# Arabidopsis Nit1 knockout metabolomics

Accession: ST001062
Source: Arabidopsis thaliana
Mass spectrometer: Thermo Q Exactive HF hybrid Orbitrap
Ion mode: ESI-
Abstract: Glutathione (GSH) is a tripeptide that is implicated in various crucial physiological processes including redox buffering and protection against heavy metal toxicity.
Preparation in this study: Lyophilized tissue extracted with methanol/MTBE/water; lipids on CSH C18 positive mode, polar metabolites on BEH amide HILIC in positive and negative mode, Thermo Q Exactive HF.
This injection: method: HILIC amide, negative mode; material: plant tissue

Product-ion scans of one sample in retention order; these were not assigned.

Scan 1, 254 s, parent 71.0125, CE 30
#mass/charge	I(rel)
53.0019	111
68.9969	36
71.0125	1000

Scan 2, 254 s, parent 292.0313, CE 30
#mass/charge	I(rel)
72.9918	1000
100.0028	674

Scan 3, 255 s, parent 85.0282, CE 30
#mass/charge	I(rel)
55.0176	1000
57.0332	456
67.0543	65
85.0284	322

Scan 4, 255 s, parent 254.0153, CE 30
#mass/charge	I(rel)
61.9870	1000

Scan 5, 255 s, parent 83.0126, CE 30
#mass/charge	I(rel)
55.0176	788
71.0125	34
83.0126	1000

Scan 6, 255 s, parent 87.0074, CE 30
#mass/charge	I(rel)
57.8382	22
59.0127	31
72.9918	92
81.2710	23
83.3704	19
87.0075	1000

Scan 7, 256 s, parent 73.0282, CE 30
#mass/charge	I(rel)
61.4046	76
73.0281	1000

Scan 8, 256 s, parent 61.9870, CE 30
#mass/charge	I(rel)
61.9870	1000

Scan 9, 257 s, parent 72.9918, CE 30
#mass/charge	I(rel)
72.9918	1000
73.0168	116
73.0281	275

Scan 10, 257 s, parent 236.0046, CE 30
#mass/charge	I(rel)
61.9870	1000
142.9976	112

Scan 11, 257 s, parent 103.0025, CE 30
#mass/charge	I(rel)
59.0125	1000
103.0024	56

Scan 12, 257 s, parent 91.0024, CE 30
#mass/charge	I(rel)
71.2650	1000

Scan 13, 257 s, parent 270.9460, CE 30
#mass/charge	I(rel)
78.9176	1000
270.9461	26

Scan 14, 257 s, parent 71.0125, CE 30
#mass/charge	I(rel)
53.0019	119
68.9969	43
71.0125	1000

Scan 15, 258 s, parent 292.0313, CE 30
#mass/charge	I(rel)
72.9918	1000
100.0028	676

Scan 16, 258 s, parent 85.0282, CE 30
#mass/charge	I(rel)
55.0176	1000
57.0332	641
81.1898	88
85.0282	404

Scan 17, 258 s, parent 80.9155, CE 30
#mass/charge	I(rel)
80.9156	1000

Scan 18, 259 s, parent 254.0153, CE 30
#mass/charge	I(rel)
61.9870	1000

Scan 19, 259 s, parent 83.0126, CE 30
#mass/charge	I(rel)
55.0176	838
71.0125	40
83.0126	1000

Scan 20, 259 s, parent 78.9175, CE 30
#mass/charge	I(rel)
78.9175	1000

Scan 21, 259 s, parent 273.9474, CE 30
#mass/charge	I(rel)
80.9155	1000
273.9473	29

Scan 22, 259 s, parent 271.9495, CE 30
#mass/charge	I(rel)
78.9176	1000

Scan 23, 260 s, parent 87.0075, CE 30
#mass/charge	I(rel)
50.8189	27
59.0124	31
70.5914	23
72.9917	107
74.6841	23
81.6050	28
87.0075	1000

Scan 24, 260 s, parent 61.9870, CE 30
#mass/charge	I(rel)
61.9870	1000

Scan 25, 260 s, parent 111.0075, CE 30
#mass/charge	I(rel)
55.0176	273
83.0126	1000
111.0076	159

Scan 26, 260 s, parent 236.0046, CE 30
#mass/charge	I(rel)
61.9870	1000
142.9976	107

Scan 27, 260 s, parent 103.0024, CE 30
#mass/charge	I(rel)
59.0125	1000
103.0026	60

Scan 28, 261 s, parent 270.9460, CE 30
#mass/charge	I(rel)
78.9176	1000
270.9462	20

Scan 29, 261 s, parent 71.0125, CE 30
#mass/charge	I(rel)
53.0020	118
68.9969	34
71.0125	1000

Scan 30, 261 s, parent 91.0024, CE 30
#mass/charge	I(rel)
72.6230	1000
79.7455	967
82.0653	920

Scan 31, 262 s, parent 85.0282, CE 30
#mass/charge	I(rel)
55.0176	1000
57.0332	537
71.0854	84
85.0283	365

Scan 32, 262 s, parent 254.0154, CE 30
#mass/charge	I(rel)
61.9870	1000

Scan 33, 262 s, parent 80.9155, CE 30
#mass/charge	I(rel)
80.9156	1000

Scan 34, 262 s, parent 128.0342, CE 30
#mass/charge	I(rel)
82.0285	31
128.0342	1000

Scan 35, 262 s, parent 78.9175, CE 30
#mass/charge	I(rel)
78.9176	1000

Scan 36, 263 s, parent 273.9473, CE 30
#mass/charge	I(rel)
80.9156	1000

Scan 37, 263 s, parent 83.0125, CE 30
#mass/charge	I(rel)
55.0176	718
68.9890	28
71.0125	33
83.0126	1000

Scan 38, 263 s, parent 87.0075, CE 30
#mass/charge	I(rel)
59.0128	34
68.5999	31
72.7803	39
72.7848	34
72.9919	45
87.0075	1000

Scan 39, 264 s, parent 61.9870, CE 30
#mass/charge	I(rel)
61.9870	1000

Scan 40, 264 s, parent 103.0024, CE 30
#mass/charge	I(rel)
59.0125	1000
103.0026	54

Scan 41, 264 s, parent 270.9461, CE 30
#mass/charge	I(rel)
78.9176	1000

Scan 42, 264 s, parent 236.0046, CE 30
#mass/charge	I(rel)
61.9870	1000
142.9977	102

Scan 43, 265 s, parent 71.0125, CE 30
#mass/charge	I(rel)
53.0019	123
68.9969	42
71.0125	1000

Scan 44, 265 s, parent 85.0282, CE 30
#mass/charge	I(rel)
50.2995	77
51.5707	83
55.0176	1000
57.0334	650
85.0284	389

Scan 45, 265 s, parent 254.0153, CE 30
#mass/charge	I(rel)
61.9870	1000

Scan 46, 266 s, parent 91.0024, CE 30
#mass/charge	I(rel)
78.4652	1000

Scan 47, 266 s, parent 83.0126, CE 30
#mass/charge	I(rel)
51.6841	43
55.0176	832
61.7017	37
72.7510	43
81.1708	45
83.0126	1000

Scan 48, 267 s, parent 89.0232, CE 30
#mass/charge	I(rel)
59.0126	56
60.9919	31
71.0126	41
89.0232	1000

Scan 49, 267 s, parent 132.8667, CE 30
#mass/charge	I(rel)
71.0125	8
72.9919	64
75.0076	52
115.0024	13
132.8668	1000

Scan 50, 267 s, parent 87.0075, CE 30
#mass/charge	I(rel)
55.4471	46
70.1332	41
72.9919	59
87.0075	1000

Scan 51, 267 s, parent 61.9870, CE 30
#mass/charge	I(rel)
61.9870	1000
